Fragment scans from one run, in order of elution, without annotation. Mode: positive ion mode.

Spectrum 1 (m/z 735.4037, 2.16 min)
141.0999 (8)
142.1060 (7)
169.0995 (16)
177.0836 (7)
194.8682 (7)
266.1444 (19)
274.1393 (19)
284.0435 (8)
288.9998 (6)
294.1853 (7)
295.1984 (8)
309.7391 (8)
311.1230 (7)
338.0688 (8)
365.1985 (7)
366.2314 (8)
371.1949 (72)
372.1929 (13)
390.0322 (6)
406.5008 (8)
442.2303 (8)
443.0383 (7)
510.1497 (7)
527.5215 (7)
532.6172 (7)
541.7029 (8)
543.7247 (7)
544.9772 (8)
547.6876 (8)
592.1173 (7)
600.8710 (7)
631.0460 (8)
664.3599 (27)
713.9631 (6)
732.3737 (16)
735.4030 (100)

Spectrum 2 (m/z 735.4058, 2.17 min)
148.1087 (8)
167.1201 (8)
169.1020 (28)
195.1143 (30)
196.1257 (8)
197.1243 (8)
238.0017 (8)
245.1420 (12)
265.9260 (8)
266.1482 (8)
267.1556 (10)
274.1423 (27)
275.1427 (17)
306.1167 (8)
337.2248 (18)
347.1580 (16)
371.1928 (100)
372.1969 (14)
394.4537 (9)
436.2239 (11)
448.2188 (10)
465.2103 (9)
472.0824 (8)
507.6689 (11)
561.0870 (11)
583.5898 (8)
593.2540 (9)
619.4901 (8)
643.7298 (9)
655.5725 (13)
672.4875 (8)
680.1009 (8)
694.9877 (8)
703.3253 (8)
717.2943 (8)
735.3984 (73)

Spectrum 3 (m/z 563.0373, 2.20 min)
98.0655 (4)
156.0077 (6)
188.8932 (4)
195.1173 (4)
243.2431 (5)
272.0103 (4)
291.1404 (5)
293.0136 (100)
294.0159 (16)
295.0076 (9)
311.0264 (11)
336.0016 (5)
362.9991 (5)
397.7701 (4)
414.9113 (5)
416.1279 (4)
424.0196 (4)
456.2980 (5)
504.0107 (5)
514.1373 (4)

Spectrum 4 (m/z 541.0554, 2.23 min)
156.0106 (59)
157.0156 (5)
223.1042 (4)
271.0317 (100)
271.1191 (5)
272.0320 (12)
273.0240 (5)

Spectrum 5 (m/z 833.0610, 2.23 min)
271.0337 (5)
292.9663 (7)
293.0148 (100)
294.0175 (14)
295.0125 (12)
311.0258 (5)
563.0488 (14)
565.0508 (6)

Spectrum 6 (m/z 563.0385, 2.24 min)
271.0329 (8)
273.0248 (5)
292.9456 (4)
292.9700 (7)
293.0127 (100)
294.0157 (12)
295.0119 (11)
295.1942 (4)
311.0239 (14)
371.2095 (4)
437.7756 (4)
491.7032 (5)
561.1637 (5)

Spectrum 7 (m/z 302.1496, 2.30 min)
78.0312 (4)
110.0726 (6)
114.0579 (19)
116.0700 (12)
119.0675 (4)
125.0730 (5)
129.1039 (7)
130.0654 (15)
132.0800 (13)
133.0838 (4)
142.1236 (82)
143.1279 (11)
144.0642 (5)
144.0822 (12)
146.0339 (4)
159.0929 (100)
160.0909 (5)
170.0595 (23)
171.0768 (10)
182.1180 (4)
198.9390 (4)
213.1168 (4)
215.0214 (5)
240.0713 (4)
246.9907 (4)
257.0649 (5)
257.1404 (4)
258.1433 (5)
269.9031 (5)
284.8433 (5)
285.1227 (66)
286.3046 (4)
302.1534 (59)

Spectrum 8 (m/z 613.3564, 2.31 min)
75.0417 (9)
159.0755 (11)
166.0968 (13)
171.1151 (15)
181.0980 (12)
197.1200 (9)
213.1216 (9)
217.0734 (8)
248.1110 (9)
270.1421 (8)
287.0577 (9)
298.1797 (40)
299.1677 (13)
303.0536 (8)
314.2203 (10)
316.1981 (10)
369.0249 (11)
389.9946 (8)
397.1194 (10)
397.2417 (40)
398.2510 (15)
415.4604 (8)
449.1348 (13)
451.1008 (11)
479.8858 (13)
501.4677 (11)
547.5072 (13)
551.5914 (11)
554.9586 (12)
561.4287 (10)
577.7153 (17)
588.2682 (8)
595.1904 (14)
603.7344 (8)
605.9584 (13)
613.3585 (100)

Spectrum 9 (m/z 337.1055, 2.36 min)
84.0811 (5)
116.0687 (6)
126.0539 (7)
143.1172 (4)
163.0384 (7)
169.0931 (10)
170.0569 (5)
171.1093 (5)
186.9075 (6)
188.0563 (4)
203.0049 (5)
205.0690 (7)
210.0634 (6)
219.0240 (5)
219.1387 (5)
220.1209 (4)
235.0803 (5)
248.1729 (4)
250.9397 (5)
253.0524 (4)
266.1828 (6)
274.2845 (4)
277.1946 (4)
282.0702 (5)
283.1505 (5)
288.0392 (5)
296.0708 (4)
303.2888 (5)
303.8089 (9)
313.1614 (5)
319.1068 (13)
330.9169 (4)
331.2188 (12)
334.9006 (5)
335.1781 (5)
337.1039 (100)

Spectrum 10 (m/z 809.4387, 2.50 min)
141.1074 (7)
169.1002 (19)
171.1154 (15)
186.0707 (9)
199.1070 (13)
200.1118 (6)
204.0934 (13)
206.1275 (7)
215.1419 (83)
216.1424 (21)
229.1126 (7)
252.1333 (7)
278.1530 (11)
296.1715 (11)
313.1876 (9)
363.1678 (13)
367.1951 (16)
383.2318 (41)
384.2344 (19)
397.2053 (13)
467.8391 (9)
479.2515 (7)
563.3199 (8)
581.3300 (19)
582.2958 (9)
594.9619 (7)
596.3231 (11)
597.3197 (6)
639.4576 (7)
661.5048 (6)
699.9061 (7)
726.0276 (7)
748.5734 (7)
763.4096 (7)
787.7765 (6)
809.4441 (100)

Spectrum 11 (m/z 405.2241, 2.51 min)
102.0524 (8)
117.0758 (10)
124.0792 (10)
138.0939 (9)
141.1047 (13)
165.0541 (9)
171.1130 (25)
181.0981 (21)
182.0999 (16)
195.1160 (12)
199.1077 (19)
201.1232 (27)
208.0999 (10)
209.0956 (17)
215.1394 (100)
216.1071 (12)
216.1413 (20)
225.0298 (10)
229.1175 (39)
249.0662 (10)
257.0967 (9)
265.1248 (10)
269.2033 (10)
289.7768 (11)
291.1388 (10)
298.0072 (13)
301.1607 (8)
331.2139 (10)
346.6853 (20)
367.2032 (59)
371.8313 (12)
383.0322 (10)
383.2298 (8)
383.6663 (9)
397.2225 (9)
403.1780 (8)

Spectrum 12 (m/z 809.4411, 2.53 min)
153.1026 (7)
171.1139 (29)
199.1065 (37)
201.1264 (7)
209.0984 (8)
213.1223 (14)
215.1420 (52)
216.1447 (12)
229.1161 (9)
278.1487 (4)
286.1774 (10)
313.1919 (11)
349.1825 (5)
367.1977 (25)
377.1863 (5)
383.2328 (21)
384.2035 (5)
384.2249 (6)
425.2660 (5)
427.2162 (5)
500.1337 (6)
508.2361 (6)
523.2906 (7)
557.0852 (5)
577.2924 (5)
581.3276 (9)
582.3371 (8)
595.3007 (6)
599.3584 (5)
603.5162 (4)
623.0841 (5)
706.6439 (5)
726.7417 (5)
733.5916 (5)
791.4354 (7)
809.4374 (100)

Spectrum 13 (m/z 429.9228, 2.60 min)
86.0969 (100)
98.0592 (10)
110.0708 (62)
126.0536 (15)
156.0782 (62)
157.0786 (9)
162.1054 (26)
167.1196 (19)
169.1345 (13)
183.1501 (64)
195.1167 (12)
211.1447 (61)
212.1445 (16)
215.1446 (16)
274.1627 (13)
294.1786 (21)
300.6860 (9)
314.1943 (29)
314.6874 (12)
321.1927 (12)
323.1949 (15)
334.1897 (11)
349.0935 (9)
352.1859 (10)
359.1977 (12)
362.1878 (10)
370.7336 (20)
371.2270 (21)
380.8522 (10)
391.2296 (15)
391.8927 (98)
392.2298 (43)
429.9241 (20)

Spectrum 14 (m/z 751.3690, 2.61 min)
82.0667 (4)
126.0554 (12)
138.0555 (38)
168.0661 (23)
181.0981 (6)
182.0441 (5)
186.0772 (17)
198.0789 (6)
199.1074 (13)
199.1749 (4)
204.0871 (46)
205.0903 (13)
216.1245 (6)
319.2765 (4)
339.1388 (4)
347.1941 (9)
348.9980 (4)
366.1398 (100)
367.1467 (24)
381.0651 (4)
417.2464 (4)
419.8501 (5)
425.2531 (5)
426.2256 (8)
427.2470 (4)
494.2838 (4)
525.2348 (5)
545.2944 (30)
546.2892 (7)
552.1502 (5)
582.7075 (5)
589.3068 (7)
611.5023 (7)
670.3496 (7)
670.8418 (5)
731.2500 (5)

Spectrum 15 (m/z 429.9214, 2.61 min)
86.0987 (67)
98.0596 (26)
110.0703 (58)
126.0545 (15)
130.0632 (10)
156.0790 (100)
162.1071 (11)
169.1361 (11)
183.1491 (36)
184.1549 (17)
195.1140 (22)
209.1464 (21)
211.1460 (35)
212.1397 (12)
274.1628 (19)
285.0206 (10)
294.1794 (25)
295.1802 (14)
314.1928 (21)
314.6826 (10)
321.1920 (17)
334.1899 (10)
335.1863 (10)
352.1895 (20)
363.1347 (14)
363.2396 (20)
391.2328 (14)
391.8971 (69)
392.2317 (26)
403.2434 (34)
404.2502 (10)
429.9260 (10)

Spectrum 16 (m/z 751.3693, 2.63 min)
97.0282 (5)
126.0561 (7)
137.9996 (4)
138.0543 (57)
139.0569 (6)
144.0636 (10)
168.0660 (53)
169.0688 (9)
181.0973 (12)
186.0771 (11)
187.0803 (5)
199.1095 (10)
199.1835 (6)
204.0841 (49)
205.0880 (10)
216.0997 (4)
312.2102 (4)
330.1647 (4)
364.6567 (4)
366.1408 (100)
367.1446 (20)
426.2321 (5)
427.2349 (7)
452.7624 (4)
501.3205 (6)
502.4399 (4)
517.7365 (5)
528.2847 (5)
545.2982 (39)
561.1905 (5)
593.7740 (5)
638.8900 (4)
670.8535 (8)
701.4980 (6)
731.2723 (9)
748.3680 (5)

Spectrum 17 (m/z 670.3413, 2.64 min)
86.0955 (4)
126.0558 (18)
138.0533 (21)
139.0566 (6)
144.0652 (4)
168.0648 (11)
169.0711 (7)
171.1139 (6)
181.0944 (5)
186.0772 (14)
199.1800 (4)
204.0880 (100)
205.0945 (13)
215.1402 (4)
228.1456 (5)
312.1920 (5)
366.1309 (7)
427.2365 (7)
457.0084 (4)
545.2985 (10)
546.2542 (4)
546.2949 (12)
553.2903 (4)
569.2328 (6)
582.6168 (5)
606.6926 (5)
622.0285 (8)
651.7502 (5)
668.3886 (5)

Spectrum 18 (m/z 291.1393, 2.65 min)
86.0969 (9)
110.0744 (8)
114.0395 (63)
116.0108 (9)
128.1073 (9)
132.0481 (26)
136.0706 (8)
142.1228 (11)
156.0760 (7)
172.0839 (21)
188.0735 (8)
197.0075 (6)
198.9856 (10)
209.1324 (9)
221.9209 (10)
228.1226 (9)
228.9944 (9)
235.0140 (5)
236.0617 (9)
238.0986 (14)
241.0262 (7)
243.0340 (7)
244.1693 (13)
248.1207 (6)
249.0395 (8)
249.1766 (13)
252.9648 (6)
255.1237 (9)
263.0719 (11)
263.8252 (9)
272.9359 (5)
273.1257 (44)
274.1426 (11)
280.0614 (12)
288.0480 (13)
291.1391 (100)

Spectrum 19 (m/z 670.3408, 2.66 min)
126.0542 (36)
144.0627 (21)
151.0435 (11)
168.0688 (45)
181.0963 (18)
186.0746 (44)
187.1453 (15)
199.1075 (13)
204.0855 (100)
205.0914 (29)
208.0539 (10)
226.1196 (12)
227.0999 (10)
265.8917 (12)
294.1787 (13)
400.9909 (11)
414.7104 (11)
423.0743 (10)
426.2538 (10)
435.0813 (11)
444.0131 (12)
508.0826 (11)
545.2962 (19)
546.2963 (16)
553.2989 (11)
569.0206 (10)
592.7353 (12)
596.2402 (18)
607.4452 (11)
620.7943 (11)
622.0146 (18)
622.0458 (14)
626.6631 (16)
633.3694 (21)
648.7711 (10)
667.3447 (14)

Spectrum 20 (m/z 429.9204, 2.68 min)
86.0957 (80)
110.0702 (63)
126.0518 (30)
136.0788 (37)
156.0757 (100)
166.0615 (27)
181.1361 (23)
183.1505 (69)
195.1127 (58)
197.1193 (31)
201.1245 (34)
203.1007 (33)
209.1365 (34)
211.1435 (73)
250.1894 (30)
265.1437 (35)
290.2004 (32)
295.1777 (30)
297.1421 (22)
299.0558 (26)
309.9240 (32)
314.1781 (35)
314.6851 (32)
321.1853 (32)
321.2125 (25)
357.2429 (36)
363.2412 (39)
391.2381 (25)
391.8899 (95)
392.2265 (30)
409.2423 (35)

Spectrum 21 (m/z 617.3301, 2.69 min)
136.0773 (10)
158.0623 (18)
175.0838 (13)
212.9168 (12)
226.9145 (11)
227.9268 (11)
243.9397 (18)
245.9275 (30)
246.9210 (17)
247.9339 (31)
266.9250 (11)
287.9481 (12)
288.1687 (10)
289.9452 (26)
290.9273 (14)
291.9371 (15)
309.9537 (13)
311.9404 (17)
316.1721 (10)
329.9625 (13)
331.9541 (34)
351.9617 (27)
373.9881 (11)
385.1941 (14)
393.9698 (39)
403.2017 (10)
413.9748 (42)
415.9724 (11)
455.9829 (19)
475.9299 (10)
475.9975 (38)
477.9891 (18)
540.0057 (56)
558.0144 (28)
614.2676 (11)
617.3306 (100)

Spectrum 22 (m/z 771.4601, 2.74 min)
86.0960 (11)
123.0461 (10)
163.0393 (35)
164.0430 (10)
171.1161 (19)
179.0772 (10)
181.0974 (12)
199.1048 (51)
200.1126 (19)
217.0793 (16)
219.0889 (12)
282.0961 (10)
287.0622 (10)
294.1806 (32)
303.0624 (10)
312.1913 (29)
313.1913 (10)
322.1087 (14)
325.1003 (14)
373.8668 (13)
381.1082 (12)
426.2428 (35)
457.8314 (9)
475.1767 (10)
510.1337 (10)
511.0570 (10)
519.2573 (10)
527.2748 (10)
545.2921 (80)
546.2971 (37)
635.2609 (12)
749.9833 (11)
754.4215 (10)
768.0724 (21)
769.2041 (9)
771.4559 (100)

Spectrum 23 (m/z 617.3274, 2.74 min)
206.9715 (17)
226.9189 (18)
227.9251 (22)
227.9936 (17)
243.9474 (28)
245.9386 (50)
246.9229 (24)
247.9263 (16)
249.9074 (17)
254.9211 (30)
263.9530 (17)
267.9422 (22)
268.9294 (17)
269.9349 (24)
272.1042 (22)
287.9499 (39)
289.9430 (21)
290.9228 (25)
316.1702 (15)
331.9441 (14)
333.9458 (21)
334.9292 (17)
349.9635 (17)
351.9616 (21)
373.9667 (19)
391.9686 (31)
393.9682 (24)
413.9832 (67)
455.9888 (29)
475.9972 (46)
477.9943 (59)
502.2741 (20)
540.0054 (69)
558.0244 (35)
604.9772 (15)
617.3320 (100)

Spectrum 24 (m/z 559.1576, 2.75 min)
84.0814 (9)
109.1034 (9)
110.0982 (8)
118.0912 (10)
146.0576 (8)
150.0682 (10)
162.0556 (100)
163.0591 (9)
171.1238 (11)
188.1052 (9)
208.0612 (10)
216.0971 (8)
233.1173 (9)
247.1473 (10)
258.7236 (11)
266.1339 (9)
279.1357 (10)
317.0948 (9)
318.9398 (9)
319.0526 (11)
331.0960 (9)
352.0983 (14)
361.1167 (8)
399.9958 (9)
414.1527 (10)
428.9969 (9)
445.8659 (11)
459.9147 (8)
462.1102 (13)
471.1603 (10)
483.1797 (11)
509.1364 (9)
531.8406 (9)
539.3934 (10)
551.7510 (9)
559.1599 (10)

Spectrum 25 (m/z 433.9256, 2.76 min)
86.0967 (50)
110.0716 (36)
119.0492 (33)
126.0536 (18)
147.0437 (100)
156.0761 (57)
167.1502 (10)
178.0584 (7)
183.1486 (49)
195.1112 (23)
203.1170 (9)
204.1026 (74)
211.1449 (60)
212.1468 (13)
247.1270 (10)
266.1908 (11)
267.0893 (8)
274.1626 (9)
274.1924 (10)
275.1719 (19)
292.1384 (8)
292.2055 (44)
294.1837 (9)
307.7016 (8)
321.1949 (33)
321.6939 (13)
352.1959 (7)
391.2343 (14)
396.2273 (62)
396.9041 (8)
397.2374 (10)
417.1865 (8)
423.1968 (8)
431.2451 (23)
432.2448 (8)
433.9273 (28)

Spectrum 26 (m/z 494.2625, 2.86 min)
110.0728 (15)
116.0743 (16)
128.1074 (22)
140.0777 (11)
145.0279 (19)
147.0443 (86)
148.0436 (10)
157.1064 (15)
173.0883 (13)
177.0529 (23)
204.1053 (39)
205.1038 (13)
221.1198 (10)
229.0990 (10)
229.1618 (20)
234.1181 (18)
239.1400 (11)
250.9073 (10)
275.0644 (10)
275.1754 (33)
299.1400 (14)
301.1136 (16)
302.1044 (14)
320.1345 (13)
323.0029 (10)
330.2153 (17)
348.2287 (21)
367.2451 (14)
408.1509 (15)
421.2271 (14)
434.1144 (10)
465.4238 (16)
482.7178 (10)
489.9098 (10)
492.7230 (10)
494.2622 (100)

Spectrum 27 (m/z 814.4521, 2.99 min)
86.0315 (8)
138.0630 (13)
162.0928 (10)
164.1081 (11)
173.0120 (7)
178.1282 (11)
198.1406 (9)
222.9834 (7)
255.2153 (14)
260.0924 (8)
327.2111 (7)
421.1754 (7)
435.2975 (8)
450.4960 (7)
477.7275 (7)
482.3765 (9)
545.3272 (9)
548.4772 (8)
559.7430 (8)
563.4641 (9)
574.3690 (12)
575.3872 (9)
586.4631 (8)
592.3826 (11)
593.3936 (16)
613.8929 (9)
622.4174 (8)
634.4011 (12)
664.7386 (7)
673.6595 (7)
691.3704 (8)
754.4561 (31)
755.4356 (24)
756.4399 (9)
812.5038 (8)
814.4634 (100)

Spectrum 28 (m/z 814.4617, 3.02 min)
158.1236 (10)
169.1325 (10)
181.0205 (9)
227.1154 (11)
253.1874 (9)
259.1101 (11)
285.1509 (10)
302.1479 (9)
308.1027 (9)
316.0686 (10)
317.0640 (9)
355.1194 (10)
357.0859 (11)
364.8459 (10)
412.3008 (9)
440.0671 (9)
500.6503 (11)
509.0139 (12)
513.5289 (9)
558.6895 (10)
577.6579 (9)
592.3849 (23)
599.9360 (12)
607.1215 (10)
626.4085 (9)
652.4375 (9)
653.2586 (10)
662.1398 (13)
680.4742 (12)
699.2367 (9)
754.4369 (46)
755.4625 (18)
756.4341 (15)
796.4416 (9)
803.8772 (10)
814.4587 (100)

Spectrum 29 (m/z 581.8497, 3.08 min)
81.0345 (7)
122.0294 (11)
126.0603 (8)
147.0747 (7)
167.0748 (7)
169.1018 (7)
183.1521 (17)
195.1179 (13)
201.9350 (7)
210.2459 (8)
211.1505 (10)
235.1174 (8)
285.0787 (7)
295.9705 (9)
307.1987 (12)
321.2070 (12)
376.1111 (11)
378.8644 (8)
418.9934 (7)
422.9919 (8)
431.2435 (10)
448.6870 (7)
460.1774 (9)
473.1360 (10)
484.5810 (7)
496.7101 (8)
510.9556 (8)
513.0221 (7)
525.3102 (10)
525.8173 (9)
532.1060 (8)
541.6360 (10)
565.5160 (10)
579.7654 (14)
580.2599 (8)
581.8499 (100)

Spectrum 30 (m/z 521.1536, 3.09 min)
110.0695 (7)
113.0950 (5)
117.0344 (5)
120.0814 (7)
148.0078 (5)
149.0658 (5)
168.0085 (5)
177.0546 (100)
178.0583 (12)
200.0999 (6)
215.1547 (6)
234.8709 (5)
249.7765 (7)
250.1171 (5)
270.0390 (5)
270.1937 (5)
278.8728 (6)
284.1187 (5)
345.0532 (6)
345.1133 (20)
347.1515 (6)
361.6671 (5)
394.6511 (6)
398.0733 (7)
413.4910 (5)
430.9630 (6)
441.2018 (8)
442.2704 (6)
459.8977 (5)
465.2809 (5)
469.3008 (6)
476.2212 (5)
507.1148 (5)
513.7727 (5)
514.7657 (9)
521.1590 (16)

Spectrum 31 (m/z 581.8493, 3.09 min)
86.0969 (28)
99.0835 (28)
146.0619 (58)
159.0939 (29)
169.1406 (32)
182.0880 (35)
183.1460 (28)
190.1035 (33)
211.1425 (100)
215.1379 (48)
260.8503 (28)
311.2369 (29)
314.2112 (29)
324.9117 (33)
393.0220 (40)
394.1420 (28)
409.2414 (49)
410.2456 (41)
439.7155 (30)
444.1353 (31)
458.5289 (28)
462.2227 (36)
469.7892 (31)
476.8020 (31)
477.2800 (32)
505.1307 (30)
510.0726 (43)
516.6129 (32)
524.3062 (31)
525.8077 (37)
528.2861 (40)
544.3200 (31)
544.5378 (33)
547.7936 (28)
576.0737 (31)
579.5431 (29)

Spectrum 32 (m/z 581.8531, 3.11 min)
102.0564 (7)
183.1487 (10)
195.1128 (9)
209.0986 (7)
211.1415 (13)
240.1768 (6)
275.1074 (7)
279.1318 (7)
280.0021 (10)
299.1454 (6)
312.1921 (29)
313.2021 (8)
321.1907 (7)
363.9379 (7)
370.1344 (7)
383.1034 (7)
409.2439 (20)
437.3298 (8)
462.1443 (9)
476.7811 (10)
477.7777 (8)
479.0227 (10)
507.2914 (7)
507.9744 (7)
509.8246 (8)
514.4271 (7)
525.8198 (8)
530.0822 (7)
538.1475 (7)
542.3094 (7)
544.3455 (12)
549.2831 (7)
560.6964 (7)
562.1448 (8)
578.7822 (8)
581.8587 (100)

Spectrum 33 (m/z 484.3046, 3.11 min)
86.0974 (14)
110.0701 (11)
156.0782 (31)
169.1327 (8)
196.0900 (7)
211.1440 (13)
230.1549 (7)
243.0466 (9)
243.1380 (8)
259.1193 (8)
271.0753 (10)
299.1478 (6)
321.6808 (7)
323.6984 (9)
351.1293 (7)
355.2356 (6)
355.7158 (7)
364.9742 (6)
369.7177 (7)
370.2130 (7)
401.7457 (6)
404.2656 (13)
411.7283 (6)
435.6725 (6)
436.2882 (9)
438.2871 (9)
441.2768 (7)
457.5135 (7)
457.7695 (8)
461.1675 (9)
464.3065 (8)
465.2457 (8)
482.2877 (14)
482.7151 (8)
484.3014 (100)

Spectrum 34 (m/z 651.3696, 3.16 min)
136.0999 (18)
156.1012 (17)
159.1156 (27)
177.0274 (17)
186.1405 (18)
213.1291 (20)
229.1562 (29)
264.1168 (41)
272.0743 (24)
288.9922 (17)
311.1866 (18)
328.1496 (18)
337.0999 (34)
339.1695 (29)
341.1849 (20)
353.4364 (17)
359.1993 (20)
360.1919 (22)
375.3529 (17)
397.2051 (17)
412.7353 (21)
429.0743 (17)
476.5805 (18)
476.9401 (18)
497.6054 (21)
509.6739 (19)
545.3448 (20)
550.9905 (20)
567.3200 (17)
574.3644 (30)
582.0340 (17)
585.8492 (18)
592.3029 (24)
592.3835 (100)
593.3770 (41)
626.3327 (26)

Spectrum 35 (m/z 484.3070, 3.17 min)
86.0984 (10)
99.0467 (4)
110.0724 (9)
126.0502 (5)
156.0771 (6)
163.0612 (4)
173.1339 (4)
195.1125 (7)
197.0853 (6)
206.0765 (4)
206.9703 (4)
229.0282 (5)
249.0639 (4)
267.1957 (4)
273.0836 (6)
315.8349 (5)
322.2048 (6)
338.0747 (7)
352.1978 (4)
363.0413 (4)
368.1732 (4)
401.4845 (4)
416.2322 (4)
427.9216 (4)
428.2726 (6)
438.2207 (4)
438.2975 (12)
440.3137 (5)
442.3812 (4)
454.2629 (4)
455.1628 (4)
468.8770 (5)
477.2522 (4)
481.7784 (5)
482.2477 (4)
484.3024 (100)

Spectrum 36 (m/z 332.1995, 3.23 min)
84.0471 (9)
90.0518 (10)
118.0618 (12)
127.1105 (10)
130.0679 (14)
143.0741 (8)
144.0827 (12)
144.1018 (10)
149.0633 (10)
155.0705 (8)
158.9260 (8)
170.9969 (12)
185.1160 (9)
187.0764 (8)
205.1002 (9)
216.1039 (100)
217.1016 (36)
224.1560 (12)
233.1315 (48)
234.1293 (12)
240.0895 (19)
250.9392 (16)
252.1256 (11)
255.1137 (17)
272.1783 (18)
275.0093 (11)
278.9691 (12)
279.3264 (11)
281.0874 (8)
283.1100 (21)
297.0475 (16)
300.7231 (10)
301.1192 (38)
314.6873 (10)
322.9203 (8)
332.2019 (31)

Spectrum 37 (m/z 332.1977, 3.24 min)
105.0329 (8)
113.9633 (8)
127.0874 (15)
130.0645 (16)
134.1085 (9)
149.0572 (19)
157.0921 (9)
174.0919 (15)
177.0514 (12)
197.0259 (9)
198.0712 (14)
211.0851 (13)
213.1057 (11)
215.1091 (9)
216.1041 (48)
225.0704 (13)
226.0737 (19)
229.0992 (17)
233.1287 (71)
241.1000 (32)
242.1017 (13)
255.1120 (32)
256.1123 (10)
258.1151 (9)
259.1619 (8)
265.0008 (11)
278.1009 (11)
283.1089 (88)
292.0820 (9)
297.1268 (8)
301.1207 (100)
302.1140 (10)
303.0985 (11)
319.0837 (12)
330.2298 (16)
332.2018 (53)

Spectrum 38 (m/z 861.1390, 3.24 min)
116.0932 (10)
120.0799 (25)
136.0702 (13)
138.0569 (13)
186.1014 (9)
204.0853 (15)
227.1751 (9)
280.1344 (9)
308.0892 (10)
366.1379 (55)
371.3593 (10)
397.1023 (10)
408.3905 (9)
457.1987 (10)
492.2077 (10)
536.0226 (10)
592.0493 (10)
617.7812 (11)
618.1013 (10)
618.2847 (9)
622.0375 (14)
640.4287 (10)
641.3724 (11)
718.1989 (11)
727.5860 (11)
758.1049 (9)
795.5561 (12)
799.6881 (9)
811.9153 (11)
817.8279 (11)
820.6739 (11)
825.0399 (11)
827.8867 (10)
836.3663 (10)
850.5036 (10)
861.1428 (100)

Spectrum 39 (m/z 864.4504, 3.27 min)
86.0962 (14)
126.0549 (23)
127.0415 (12)
138.0545 (41)
168.0653 (14)
169.0591 (12)
187.0749 (11)
204.0876 (59)
223.0482 (12)
294.1777 (10)
312.1989 (11)
366.1408 (56)
367.1378 (12)
416.7369 (13)
482.9558 (12)
551.2673 (12)
559.9525 (11)
594.4738 (12)
615.9037 (12)
618.7728 (10)
622.9881 (11)
658.3615 (23)
681.8238 (10)
783.3852 (10)
791.4903 (11)
809.9480 (13)
846.3585 (11)
860.6373 (11)
860.8810 (67)
861.1293 (78)
861.3828 (80)
861.6345 (100)
861.8831 (45)
862.1356 (20)
862.4068 (27)
862.6392 (15)

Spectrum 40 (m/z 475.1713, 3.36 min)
225.1035 (5)
240.1266 (5)
299.1392 (100)
300.1414 (21)
475.1736 (46)

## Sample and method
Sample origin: Homo sapiens
MS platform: impact
Sample: clinical group: healthy; time: day 2; extract: ethanol-water (9:1); material: feces; method: C18 reverse phase, ESI positive, Maxis Impact HD
Study: Malawi Legume Study
Accession: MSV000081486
